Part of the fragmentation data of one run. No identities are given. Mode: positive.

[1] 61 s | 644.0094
205.9570,8
240.1207,8
439.8043,7
495.2231,10
531.7584,10
540.0148,5
541.3851,5
579.7050,10
582.9938,5
586.7674,5
602.0174,26
602.0660,15
623.0426,9
637.9883,7
640.4028,5
644.0113,100

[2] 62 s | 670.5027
332.9476,6
477.9973,5
487.2822,3
522.6901,3
538.0137,3
539.9943,8
541.0267,7
558.0057,7
622.0272,100
623.0337,37
624.0323,11

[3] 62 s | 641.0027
281.9843,32
315.2024,16
426.8779,19
478.9704,21
506.9769,12
509.7284,11
530.7341,12
531.8700,11
537.9975,12
539.0792,10
540.0074,20
562.0150,41
575.8372,11
602.0369,100
603.0369,29
622.8983,16
641.0109,14

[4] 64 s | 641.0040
248.9833,12
288.9398,9
288.9820,12
289.9554,8
298.9859,14
300.9778,10
312.8614,6
356.2354,11
373.9648,6
393.9786,8
463.9802,4
478.7787,10
479.9892,4
496.0175,9
500.7438,10
526.7873,9
527.9139,12
537.0491,7
541.9541,7
551.0642,10
572.0343,7
582.0325,7
602.0157,100
602.0720,6
602.9855,10
603.0304,37
622.0231,7

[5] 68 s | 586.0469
207.9908,5
241.0097,11
318.8260,9
389.7380,7
392.1031,6
413.9660,14
413.9956,12
433.1479,15
436.1377,11
475.9947,9
518.0038,8
538.0242,6
558.0160,100
559.0125,10
570.3674,6
586.0437,13

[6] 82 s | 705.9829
399.0694,4
408.0600,8
417.9682,10
435.9852,7
447.1218,12
447.1670,8
458.8754,12
483.7569,6
519.9521,7
522.7305,9
540.6678,6
554.4757,6
573.9509,5
580.7209,11
582.0237,13
602.0211,43
603.0259,8
603.6403,5
622.0132,7
626.6154,7
644.0117,100
645.0121,13
685.9904,10
690.0042,6
703.9990,9
705.9852,29

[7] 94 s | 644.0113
205.9579,14
220.9307,9
287.9442,6
292.9793,7
299.9994,18
322.0780,9
333.0103,16
351.9485,9
400.8614,9
404.9106,8
416.3781,6
427.9977,8
428.9731,19
438.8412,11
472.6953,19
561.9163,11
562.0221,7
572.0952,7
579.9493,10
582.0094,7
584.7053,9
599.9702,12
602.0115,24
603.0257,12
604.0298,13
641.0009,17
644.0038,100

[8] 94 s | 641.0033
364.8892,5
393.9744,6
424.9768,7
462.8244,10
480.0141,9
540.0404,12
582.0320,13
583.9819,5
592.8328,9
602.0244,100
602.8207,4
603.0129,13
603.0909,4
617.9737,7
637.9799,5
640.9948,18

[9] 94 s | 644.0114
303.6930,9
321.3223,10
351.9609,5
356.3787,10
361.2061,10
393.9615,18
431.1880,10
435.9723,8
436.9943,9
437.9761,6
461.1203,9
502.7681,8
518.0010,11
541.1090,8
543.1986,10
582.0098,8
602.0247,30
602.1249,7
603.0354,13
605.4964,4
621.0689,12
623.0021,7
639.9893,6
644.0122,100

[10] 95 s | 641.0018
298.8017,10
406.7544,7
415.9673,16
451.0425,12
460.9789,11
543.1937,13
558.2908,11
562.0428,14
600.0680,8
601.8913,12
602.0176,100
603.0223,16
604.5510,6
616.0927,6
617.9750,9
619.9836,12

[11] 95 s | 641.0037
254.0593,10
334.9482,9
379.1520,10
422.7947,11
457.9954,16
459.9842,13
473.3981,8
478.8147,13
484.6901,9
509.1844,12
511.6690,12
518.0106,24
527.3165,15
537.9991,9
539.9997,9
571.9743,14
582.0093,6
582.3857,5
592.5276,14
602.0231,100
602.9820,8
603.0433,14
614.1250,6
623.9944,18
637.9499,12
638.1488,5
641.0040,31

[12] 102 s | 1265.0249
161.0202,7
483.1758,10
543.5106,8
582.7564,7
622.0198,8
643.1737,3
644.0178,100
645.0226,13
645.9927,10
646.9600,8
760.1356,6
926.8463,5
994.3465,8
1038.5280,6
1047.5585,6
1083.5535,7
1112.8785,5
1129.5702,5
1139.7620,9
1201.3558,4

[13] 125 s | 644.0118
254.9155,7
309.1254,17
460.8704,13
509.8346,10
514.8257,11
533.7688,8
539.0362,7
582.0011,7
582.0414,12
602.0157,23
602.0427,20
602.9880,5
603.0395,17
603.0988,5
644.0197,100

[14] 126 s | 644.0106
191.9571,7
208.9611,7
245.0822,7
371.9661,11
456.9852,6
466.8809,4
478.7944,8
496.1674,5
500.0090,11
517.9998,8
559.2817,7
582.0074,9
602.0219,52
603.0165,6
603.9893,6
604.0310,5
623.9832,11
625.5025,3
634.8508,7
639.9698,5
641.9532,8
644.0094,100

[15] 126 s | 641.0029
204.8858,13
230.8666,11
341.2319,13
396.8370,8
448.9574,7
504.7682,9
521.7373,8
527.7422,10
533.8016,9
537.8215,7
539.0231,12
539.7312,16
539.9490,8
542.1149,6
558.0117,10
569.7598,9
575.9158,7
582.0345,20
599.9537,7
601.9465,7
602.0278,100
602.8923,6
603.0195,8
603.8085,6
604.0306,10
619.9916,10
635.9814,9
640.9958,27

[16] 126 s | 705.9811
449.7490,7
451.0431,14
461.8313,8
479.9792,8
516.9839,11
537.9686,7
539.9991,7
541.0038,12
546.7426,12
551.9137,5
582.0220,8
595.9022,10
599.9665,13
602.0220,21
607.4493,5
622.0229,21
623.0355,6
644.0075,86
645.0253,19
648.7620,12
659.9703,7
685.9689,4
686.0134,11
705.9706,100

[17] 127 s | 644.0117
203.0678,13
242.9119,20
246.9095,11
289.9439,18
304.8791,15
331.9478,18
414.8016,10
447.0766,6
451.4505,10
490.7752,18
497.9974,14
518.0004,14
537.9933,13
561.9998,14
582.0320,16
597.9911,10
598.0568,6
601.9143,13
601.9594,17
602.0280,36
603.0201,13
604.0190,21
634.0845,13
637.9686,17
639.9814,10
642.0532,6
644.0196,100

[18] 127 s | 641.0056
470.9510,19
504.7537,15
514.9329,17
539.9915,8
540.0264,16
542.0179,24
562.0099,20
602.0196,100
603.0283,38
604.7180,7
606.1430,12
620.0186,17
637.9731,9
639.3794,11

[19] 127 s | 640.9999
263.0329,14
289.9533,7
325.9452,7
419.1166,13
453.0534,10
459.8063,12
461.8524,6
461.8990,6
539.9641,18
579.8550,9
582.0231,21
600.0583,7
601.9756,19
602.0325,100
602.1440,16
619.9605,13
622.0257,8
633.5251,12

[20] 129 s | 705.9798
226.9205,14
316.9484,14
325.1879,9
331.9534,10
369.7595,8
411.9074,12
450.8289,10
455.9247,11
486.8350,9
540.0308,12
579.9517,9
582.0069,21
592.9918,6
602.0179,45
603.0005,8
604.0440,6
644.0170,100
645.0110,24
657.9869,6
685.9919,6
705.9812,62

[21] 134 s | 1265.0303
226.9529,13
353.1914,9
468.8874,8
585.5632,6
611.1259,8
622.0452,6
643.9428,13
644.0078,100
645.0181,34
918.4422,5
931.0212,8
998.5156,5
1076.5823,6
1086.7931,7
1089.3507,7
1094.5054,12
1145.8395,10
1195.7108,15

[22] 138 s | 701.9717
385.2018,13
428.8387,7
525.7715,6
581.9895,9
585.8207,10
601.9642,9
602.0146,7
602.0588,6
622.0247,7
644.0097,100
644.0604,11
685.9658,6

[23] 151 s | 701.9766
266.9873,10
295.1021,7
299.8976,10
395.9577,8
420.8836,9
515.9221,13
519.7540,9
564.0793,5
572.7367,6
582.0252,9
602.0262,23
622.0336,15
639.9914,4
643.9301,6
644.0112,100
645.0159,22
665.9635,6
677.9776,9

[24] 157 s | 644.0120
117.0716,20
246.9767,11
247.9183,14
371.9689,14
391.8487,7
393.0077,12
403.2885,11
454.7355,11
457.6947,5
486.8636,10
491.1065,7
498.7654,8
517.9944,9
519.0212,5
520.0087,12
526.6934,9
537.8934,15
539.9958,12
582.0073,25
602.0237,95
603.0618,5
603.9808,8
609.0009,5
618.9814,14
622.0276,6
639.9449,7
644.0035,100

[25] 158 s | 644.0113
120.9745,10
232.9225,11
244.9239,15
269.9266,14
274.9337,9
333.9517,7
340.8219,8
352.9663,10
357.1674,9
387.0150,6
394.9738,7
447.0413,7
454.4135,6
457.9832,11
460.8157,8
476.8757,12
498.0052,11
543.0150,7
553.2181,11
557.2283,6
602.0245,81
603.0242,20
603.9488,7
606.3126,8
622.0085,7
637.9788,9
640.0002,8
644.0137,100

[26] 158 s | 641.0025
312.9107,7
329.2111,10
354.9923,11
384.8297,11
392.0300,7
413.0763,9
432.8637,7
456.9895,11
469.0412,8
476.9838,5
531.8101,7
540.0022,5
573.0707,5
585.1360,6
591.1971,8
599.9545,7
601.9738,36
602.0226,100
603.0330,12
604.0368,8
606.7808,7
621.6185,12
622.0211,6
622.0529,7
623.0266,8
626.0798,5
630.9861,13

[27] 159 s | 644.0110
142.9383,12
186.9039,13
252.9992,19
266.9218,10
271.0489,16
340.0345,22
435.9290,6
440.8113,17
454.0506,15
455.9932,12
518.0092,26
539.9962,14
541.0082,12
543.2698,17
557.9828,9
562.0167,18
582.0219,39
602.0240,100
603.0557,9
604.0349,9
637.9852,28
639.9785,15

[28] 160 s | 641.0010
254.9262,7
288.9877,18
311.9453,10
340.8816,12
393.9590,10
441.9135,9
516.9630,6
519.9988,11
535.3908,9
539.9970,24
573.9619,13
577.1587,8
582.0020,18
584.2564,11
602.0208,100
603.0199,35
603.8227,6
619.9639,8
622.0447,9
632.0092,9
634.6978,7
640.9952,21

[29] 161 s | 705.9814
136.9217,20
248.9531,15
341.6824,4
358.8836,7
498.0025,14
536.4047,20
538.8117,9
539.9971,6
553.9631,16
582.0193,6
595.9541,6
601.9661,4
602.0135,9
602.0519,11
622.0295,31
644.0109,100
644.1609,13
645.0038,61
657.9988,8
665.9551,7
682.0156,6
699.9492,14
705.9758,48

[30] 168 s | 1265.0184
346.8908,7
524.7430,11
563.3752,10
571.0436,8
587.0767,7
622.1287,10
641.8602,13
644.0134,100
644.1482,9
644.9983,5
646.0276,13
788.2386,6
814.4698,7
865.7889,10
918.7432,6
951.8947,6
1024.5435,5
1030.0646,7
1053.9766,9

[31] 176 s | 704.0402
120.0965,15
221.0498,17
271.8556,16
300.9110,11
309.1479,13
356.9043,18
367.8302,12
368.7379,10
387.8308,8
421.8759,13
459.0068,7
472.3827,19
513.2031,14
515.1587,11
534.7430,10
546.9715,8
555.9556,13
556.9536,9
579.9465,13
581.9238,13
582.0184,8
602.0231,55
610.7841,9
643.9406,11
644.0082,100
678.9835,11
685.9967,11
696.0004,9

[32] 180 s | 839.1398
204.8987,14
208.9608,11
218.1148,100
218.9154,19
219.1108,21
219.1329,13
226.0272,14
328.9225,9
339.3079,21
421.4281,9
457.0175,7
468.8213,10
471.0036,9
551.7213,9
557.0024,11
578.7524,10
580.7224,11
621.2726,9
622.0415,16
635.0099,10
644.0101,22
645.4122,17
664.5820,12
695.9838,9
710.7590,12
735.1420,11
746.9324,10
802.2913,8

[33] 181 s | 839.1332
218.1135,100
219.1184,13
220.1232,4
422.8843,4
446.8180,8
452.4808,6
458.8016,4
490.1493,4
490.9296,6
491.8413,5
528.4847,5
622.0285,5
633.8799,5
639.9890,5
643.9984,15
645.0073,5
695.9750,8
725.7899,5

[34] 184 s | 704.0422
161.0083,12
219.0183,15
285.1718,10
366.0636,13
376.0488,13
436.9326,10
495.9759,9
511.8006,11
534.0921,11
535.9453,10
547.0535,21
551.3019,9
565.0155,7
581.9987,8
582.8411,6
585.1589,5
596.7498,10
602.0116,23
602.1393,10
622.0250,11
624.9283,19
636.0310,7
639.9575,15
644.0010,100
645.0084,9
665.3397,8
669.0475,6
685.9899,9

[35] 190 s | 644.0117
121.9945,13
184.1360,15
216.8714,16
298.9995,17
308.9428,7
312.9291,8
331.0123,11
339.9980,14
402.7017,13
433.0289,13
446.7810,7
451.0441,10
458.0106,14
480.9700,12
492.4637,9
497.1629,10
498.0043,12
499.9046,7
521.9850,6
539.9921,9
561.9951,15
602.0193,62
603.0098,12
604.0245,15
619.9911,11
620.9675,7
641.5015,21
644.0120,100

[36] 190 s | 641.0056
212.9201,13
238.1115,8
309.9419,8
329.0050,11
331.9636,9
361.8979,10
394.9969,9
407.0060,8
415.6960,10
456.0366,14
483.8395,9
517.2297,7
517.9883,10
520.1456,10
523.0238,8
537.9966,7
540.0087,9
542.9990,8
545.2019,8
550.7745,8
562.0504,12
566.7629,14
581.2288,6
581.9940,5
599.9761,5
602.0220,100
603.0388,13
641.0104,13

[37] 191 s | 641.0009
97.9896,15
235.9807,10
269.9126,6
335.0314,12
364.9617,11
406.0475,9
429.1880,7
451.8720,8
471.2479,10
497.9215,11
519.0226,6
539.9989,7
542.0157,6
559.3532,4
562.0091,6
582.0467,5
602.0157,100
603.0204,7
621.1802,8
621.4892,8
623.0265,5

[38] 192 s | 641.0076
125.9907,11
311.1320,4
330.0990,4
355.1425,9
397.1022,6
475.9873,10
517.9687,9
518.0062,10
533.9539,7
540.0090,10
542.0105,8
562.0036,5
572.8419,6
582.0127,15
583.0092,8
602.0233,100
602.9498,10
603.0159,22
604.0284,7
637.9657,5
641.0038,17

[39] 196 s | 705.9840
273.1328,5
318.8689,8
351.9553,8
402.8618,7
407.0015,12
452.3658,12
483.8001,10
483.8716,13
539.9921,10
553.7903,9
563.0209,17
563.7465,11
580.0205,7
583.0346,17
602.0305,23
608.2941,18
622.0302,14
644.0127,100
644.0757,10
646.0145,9
660.0296,16
685.9818,10

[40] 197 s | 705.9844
206.0007,9
348.8945,13
402.9562,12
419.0818,7
420.4247,10
429.2394,7
433.7635,7
444.8337,11
488.7562,11
538.0065,8
539.8886,7
540.8091,14
547.4642,8
558.0164,8
599.0039,9
602.0114,14
603.0178,9
604.0489,9
629.9320,6
636.9044,9
643.9440,9
644.0178,100
644.8726,10
645.0042,24
646.1821,9
663.0060,7
685.9710,12
705.9804,26

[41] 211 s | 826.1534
133.0848,16
178.1171,51
180.0910,22
205.0870,15
205.1333,100
206.1187,13
206.1346,15
450.7047,13
470.7560,13
502.8878,10
515.1572,20
558.9097,11
575.7375,8
602.9623,10
609.0450,9
610.6619,8
613.1463,17
614.8071,14
622.0229,26
626.5014,9
644.0141,40
664.0599,13
675.0792,10
723.9660,10
727.0196,13
747.1673,9
799.2904,9
800.9174,12

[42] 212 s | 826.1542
178.1088,17
178.1279,16
205.1383,100
206.1376,33
255.8679,14
286.9061,17
310.0421,12
355.8253,11
411.9546,11
514.1125,14
532.0491,11
532.1409,6
536.7768,7
549.8326,11
555.3001,13
584.6895,13
595.0063,14
598.8446,17
611.4020,20
622.0212,12
622.0752,12
623.0182,19
644.0043,12
697.9938,20

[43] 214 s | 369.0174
234.0364,69
247.9392,71
251.8945,82
252.9129,84
267.9749,100
274.9329,52
290.9814,91
296.9920,65
311.9607,83
319.1078,67
341.2327,41

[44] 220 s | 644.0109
176.0637,14
248.9860,14
269.9385,8
309.9511,14
311.9543,10
312.9983,11
372.9705,11
422.9778,15
432.8448,8
453.3238,17
468.8359,9
476.0084,19
501.9738,9
504.8608,10
538.0333,12
566.9706,6
582.0263,20
583.0333,16
602.0259,100
603.0317,19
619.9714,13
637.9838,17
639.9669,16
642.4975,7

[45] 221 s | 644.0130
124.9665,9
139.9999,9
257.0333,7
324.8704,9
371.0355,9
445.8146,6
452.7943,11
455.9750,12
459.9676,9
468.9971,9
478.9907,7
482.8166,8
495.9998,7
518.0029,9
518.0353,7
518.8580,9
518.9854,12
537.9977,8
540.0261,14
542.0021,7
548.9847,7
561.9982,9
582.0094,19
602.0411,25
603.0265,10
608.9618,6
638.0021,8
644.0103,100

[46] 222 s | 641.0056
136.9179,7
140.0690,7
298.8827,9
342.8176,4
355.8731,9
362.9866,5
420.9679,5
455.9854,11
457.7208,3
517.9636,7
517.9989,7
519.1806,12
540.0169,14
541.0117,6
558.0205,7
570.6841,5
601.2314,12
601.9669,4
602.0245,100
603.0300,24
603.0872,4
617.9641,6
622.0432,12
626.2772,6

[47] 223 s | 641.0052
271.8788,9
309.9939,23
322.8064,17
362.0300,17
412.7785,13
434.7960,19
456.9796,34
515.1147,13
519.9712,23
538.9275,16
539.1793,15
561.9918,9
582.0089,17
583.7885,24
584.2991,27
600.8676,14
602.0253,100
603.0181,16
603.1192,19
608.2736,8
617.9913,10
622.0079,20
631.0231,17
641.0135,78

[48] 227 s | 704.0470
135.1026,12
225.9223,4
284.8849,8
290.9852,5
348.8727,8
400.7659,6
403.8874,9
448.7113,5
487.2392,8
506.7505,8
515.9404,10
518.0013,4
529.8513,7
579.9784,11
585.4051,9
602.0058,3
639.9711,6
644.0120,100
644.0699,12
645.0344,13
645.1079,3
667.8365,7
685.9554,7

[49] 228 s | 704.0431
168.0381,11
182.9956,19
287.0508,12
290.9245,12
331.2089,8
332.8210,9
378.9792,11
383.1024,12
443.9112,10
461.2165,8
464.3890,6
471.1868,6
546.8373,9
561.8377,10
562.8832,10
564.9551,7
576.8577,9
582.0162,25
602.0064,15
602.0397,11
622.0148,19
643.9360,10
644.0093,100
645.0113,10
646.0464,10
685.9518,11
685.9938,10

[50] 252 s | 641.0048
110.0737,16
205.1241,16
262.2579,7
373.0554,12
418.2055,11
440.9997,8
458.0022,14
472.1885,9
512.0250,12
517.4898,7
518.0017,13
529.0116,8
543.0967,6
559.0654,13
562.0213,8
589.0449,10
601.9290,14
602.0240,100
602.1952,11
602.9898,11
603.0225,24
613.2919,7
617.9517,10
619.1070,8
622.0233,7
622.0440,9
622.9291,9
638.2874,14

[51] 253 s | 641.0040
152.8831,11
220.9480,11
232.9268,12
300.9914,15
318.9852,13
326.8544,16
330.9904,18
331.2283,14
366.8785,14
392.9106,11
412.0079,11
415.3053,19
427.8871,19
428.2711,21
433.8006,15
447.8864,14
450.9550,15
518.0050,12
519.9869,12
535.1869,15
562.0282,13
563.0167,19
575.9888,16
601.5254,17
602.0223,100
603.0307,19
603.0722,21
637.3486,14

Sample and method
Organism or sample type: Oculina patagonica
Mass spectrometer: maXis
Sample: material: coral tissue; setting: 28 °C; treatment: vibrio coculture in membrane; method: C18 reversed phase, ESI positive, maXis Q-TOF
Title: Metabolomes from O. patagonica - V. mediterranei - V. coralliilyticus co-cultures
